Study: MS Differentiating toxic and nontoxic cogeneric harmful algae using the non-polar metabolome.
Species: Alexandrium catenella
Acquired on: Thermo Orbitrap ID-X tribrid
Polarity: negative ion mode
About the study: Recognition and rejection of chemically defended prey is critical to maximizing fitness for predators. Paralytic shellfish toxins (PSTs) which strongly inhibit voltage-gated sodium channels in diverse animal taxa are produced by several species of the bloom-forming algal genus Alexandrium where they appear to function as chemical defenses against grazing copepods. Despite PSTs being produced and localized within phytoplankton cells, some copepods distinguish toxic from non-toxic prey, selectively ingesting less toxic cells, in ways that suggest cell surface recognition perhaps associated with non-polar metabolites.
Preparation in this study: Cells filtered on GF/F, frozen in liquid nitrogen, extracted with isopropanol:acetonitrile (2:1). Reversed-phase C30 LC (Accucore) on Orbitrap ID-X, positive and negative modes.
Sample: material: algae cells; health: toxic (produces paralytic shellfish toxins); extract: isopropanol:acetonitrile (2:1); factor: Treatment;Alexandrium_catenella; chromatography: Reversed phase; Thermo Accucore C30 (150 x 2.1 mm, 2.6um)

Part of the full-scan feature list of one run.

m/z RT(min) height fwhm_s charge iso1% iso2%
405.071 2.14 1.0e5 19 - - -
599.304 2.14 9.2e4 3 - - -
511.401 2.14 8.6e4 4 - - -
159.979 2.14 8.5e4 10 - - -
651.026 2.14 8.3e4 18 - - -
511.269 2.15 3.6e5 3 1 31 -
811.533 2.15 3.1e5 3 - - -
447.276 2.15 2.6e5 4 - - -
501.267 2.15 2.5e5 3 - - -
833.437 2.15 2.0e5 4 1 56 -
411.348 2.15 1.8e5 4 - - -
1937.068 2.15 1.4e5 2 - - -
487.020 2.15 1.3e5 7 - - -
862.533 2.15 1.3e5 11 - - -
413.210 2.15 1.1e5 2 - - -
439.286 2.15 9.8e4 6 - - -
558.192 2.15 9.6e4 2 - - -
562.111 2.15 9.4e4 2 - - -
433.012 2.15 9.0e4 34 - - -
1305.711 2.16 5.3e5 3 1 71 31
475.268 2.16 3.1e5 4 1 37 -
170.833 2.16 2.7e5 7 - - -
429.286 2.16 2.5e5 4 1 32 -
720.352 2.16 2.4e5 4 1 41 -
409.332 2.16 2.2e5 4 - - -
174.829 2.16 1.2e5 4 - - -
959.501 2.16 1.2e5 6 1 64 -
903.440 2.16 1.2e5 3 - - -
665.403 2.16 1.2e5 3 - - -
564.108 2.16 1.0e5 2 - - -
419.032 2.16 9.6e4 38 - - -
453.359 2.16 9.5e4 5 - - -
197.808 2.16 9.3e4 6 - - -
962.564 2.16 9.2e4 3 1 53 -
713.391 2.16 8.5e4 4 - - -
944.942 2.16 8.4e4 4 - - -
474.272 2.16 8.4e4 4 - - -
515.016 2.16 8.3e4 44 - - -
395.247 2.17 3.9e5 3 - - -
355.019 2.17 1.5e5 24 - - -
